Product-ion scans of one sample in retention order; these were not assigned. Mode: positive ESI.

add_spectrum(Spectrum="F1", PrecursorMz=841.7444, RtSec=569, peak_list=[
    (824.684, 100),
    (546.461, 81),
    (520.445, 80),
    (519.442, 53),
    (544.444, 52),
    (545.455, 37),
    (596.477, 36),
    (598.491, 30),
    (624.508, 30),
    (548.474, 17),
    (570.459, 16),
    (600.507, 16),
    (543.441, 16),
    (595.472, 14),
    (597.485, 13),
    (806.675, 12),
    (623.504, 10),
    (494.427, 9),
    (547.476, 8),
    (574.491, 8),
    (569.458, 8),
    (652.539, 7),
    (626.523, 7),
    (493.425, 6),
    (337.277, 6),
    (542.429, 6),
    (287.237, 6),
    (261.221, 6),
    (599.503, 5),
    (522.457, 5),
    (541.426, 5),
    (568.445, 5),
    (338.276, 4),
    (602.523, 4),
    (257.212, 4),
    (572.476, 4)
])

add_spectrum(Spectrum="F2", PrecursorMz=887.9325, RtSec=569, peak_list=[
    (576.505, 100),
    (870.729, 91),
    (575.503, 56),
    (550.491, 55),
    (614.488, 54),
    (852.708, 50),
    (574.488, 44),
    (600.504, 33),
    (577.512, 32),
    (549.486, 28),
    (602.528, 27),
    (590.479, 25),
    (578.513, 24),
    (573.485, 22),
    (613.486, 22),
    (616.499, 21),
    (587.465, 19),
    (599.501, 17),
    (588.466, 17),
    (604.539, 16),
    (589.482, 15),
    (615.493, 10),
    (88.114, 10),
    (601.519, 10),
    (603.530, 9),
    (605.535, 9),
    (605.504, 9),
    (547.470, 8),
    (642.525, 8),
    (572.475, 8),
    (617.515, 8),
    (631.536, 7),
    (805.638, 6),
    (631.499, 6),
    (770.624, 6),
    (548.475, 6)
])

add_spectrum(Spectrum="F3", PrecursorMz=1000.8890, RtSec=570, peak_list=[
    (1000.890, 100),
    (102.130, 20),
    (881.784, 5),
    (599.508, 3),
    (601.537, 2),
    (573.478, 2),
    (703.429, 1),
    (100.115, 1),
    (103.135, 1),
    (551.494, 1)
])

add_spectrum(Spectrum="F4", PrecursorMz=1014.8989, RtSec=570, peak_list=[
    (116.144, 100),
    (631.579, 8),
    (629.527, 8),
    (997.843, 7),
    (88.117, 6),
    (619.533, 6),
    (979.844, 5),
    (715.602, 4),
    (74.096, 4),
    (605.549, 4),
    (601.525, 2),
    (102.127, 2)
])

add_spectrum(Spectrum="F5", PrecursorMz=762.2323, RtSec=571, peak_list=[
    (575.496, 100),
    (465.396, 34),
    (489.399, 26),
    (577.508, 10),
    (547.475, 9),
    (490.495, 9)
])

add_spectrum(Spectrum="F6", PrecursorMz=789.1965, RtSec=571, peak_list=[
    (493.429, 100),
    (491.412, 97),
    (577.515, 88),
    (565.517, 72),
    (489.397, 69),
    (515.407, 60),
    (573.494, 56),
    (575.499, 51),
    (605.550, 48),
    (549.484, 48),
    (547.467, 47),
    (603.527, 43),
    (771.668, 37),
    (599.508, 36),
    (467.400, 34),
    (521.460, 33),
    (543.437, 32),
    (575.525, 30),
    (601.522, 30),
    (517.418, 28),
    (501.391, 19),
    (571.495, 19),
    (534.516, 18),
    (519.437, 16),
    (545.462, 16),
    (534.529, 16),
    (523.465, 15),
    (753.631, 15),
    (490.392, 15),
    (161.132, 14),
    (545.446, 13),
    (521.442, 13),
    (506.501, 13),
    (494.427, 12),
    (265.255, 11),
    (550.510, 11)
])

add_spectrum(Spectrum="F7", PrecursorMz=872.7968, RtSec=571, peak_list=[
    (575.504, 100),
    (563.504, 68),
    (855.712, 59),
    (561.491, 58),
    (615.499, 33),
    (589.503, 24),
    (100.114, 23),
    (88.113, 17),
    (578.521, 16),
    (590.489, 15),
    (837.685, 14),
    (74.099, 14),
    (577.519, 13),
    (599.485, 12),
    (616.503, 12),
    (573.483, 12),
    (576.503, 11),
    (595.465, 9),
    (574.493, 7),
    (613.481, 7),
    (313.271, 7),
    (277.216, 7),
    (869.963, 7),
    (571.472, 7),
    (603.544, 6),
    (603.522, 6),
    (627.522, 6),
    (854.788, 5),
    (617.518, 5),
    (551.501, 5),
    (599.523, 5),
    (855.764, 5),
    (602.514, 4),
    (601.525, 4),
    (618.520, 4),
    (557.462, 4)
])

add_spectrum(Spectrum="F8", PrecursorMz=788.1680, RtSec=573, peak_list=[
    (564.511, 100),
    (571.488, 87),
    (513.401, 83),
    (492.501, 72),
    (565.526, 66),
    (605.548, 60),
    (488.486, 54),
    (161.135, 39),
    (487.354, 36),
    (488.465, 27),
    (250.256, 26),
    (490.507, 14),
    (488.498, 13),
    (514.404, 9)
])

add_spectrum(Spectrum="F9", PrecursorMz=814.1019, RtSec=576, peak_list=[
    (516.515, 100),
    (590.509, 73),
    (563.508, 57),
    (514.504, 54),
    (525.491, 37),
    (521.454, 37),
    (577.502, 29),
    (479.413, 26),
    (796.740, 23),
    (577.534, 19),
    (481.444, 18),
    (453.392, 17),
    (553.519, 9),
    (467.436, 9)
])

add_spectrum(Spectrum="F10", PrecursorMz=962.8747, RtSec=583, peak_list=[
    (615.499, 100),
    (88.112, 93),
    (927.811, 87),
    (651.542, 66),
    (604.556, 62),
    (945.746, 62),
    (645.539, 57),
    (633.593, 54),
    (911.785, 49),
    (617.516, 45),
    (945.643, 44),
    (633.565, 43),
    (277.211, 41),
    (603.518, 40),
    (601.518, 32),
    (663.498, 26),
    (607.568, 25),
    (605.548, 25),
    (945.864, 25),
    (602.517, 20),
    (575.503, 19),
    (945.769, 19),
    (911.821, 18),
    (909.764, 18),
    (599.501, 15),
    (493.412, 14),
    (643.534, 13),
    (945.829, 12),
    (797.678, 11),
    (689.435, 11),
    (661.555, 10),
    (653.556, 10),
    (663.419, 8),
    (945.617, 6),
    (766.699, 6),
    (663.544, 5)
])

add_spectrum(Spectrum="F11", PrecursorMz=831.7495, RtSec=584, peak_list=[
    (534.460, 100),
    (814.697, 82),
    (536.476, 60),
    (533.456, 58),
    (560.474, 48),
    (600.506, 46),
    (572.474, 41),
    (574.490, 33),
    (535.472, 31),
    (546.458, 30),
    (532.444, 24),
    (588.507, 23),
    (586.492, 22),
    (559.471, 22),
    (599.503, 18),
    (531.440, 17),
    (602.524, 17),
    (545.459, 15),
    (571.473, 15),
    (573.483, 15),
    (796.690, 15),
    (548.476, 15),
    (585.488, 10),
    (547.471, 9),
    (558.458, 8),
    (550.493, 8),
    (587.502, 7),
    (562.487, 7),
    (261.222, 6),
    (614.522, 6),
    (576.509, 5),
    (557.457, 5),
    (544.441, 4),
    (601.521, 4),
    (337.275, 3),
    (263.239, 3)
])

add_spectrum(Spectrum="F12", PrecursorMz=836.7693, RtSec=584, peak_list=[
    (836.763, 100),
    (577.520, 34),
    (88.114, 25),
    (551.504, 10),
    (605.548, 9),
    (549.487, 8),
    (523.471, 4),
    (579.536, 3),
    (819.702, 3),
    (563.465, 2),
    (521.455, 1),
    (591.488, 1),
    (545.455, 1),
    (313.273, 1),
    (550.492, 1),
    (520.430, 1),
    (265.252, 1)
])

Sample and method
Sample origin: Homo sapiens
Sample: material: white adipose tissue; method: positive ion mode; treatment: vehicle control (untreated)
Project: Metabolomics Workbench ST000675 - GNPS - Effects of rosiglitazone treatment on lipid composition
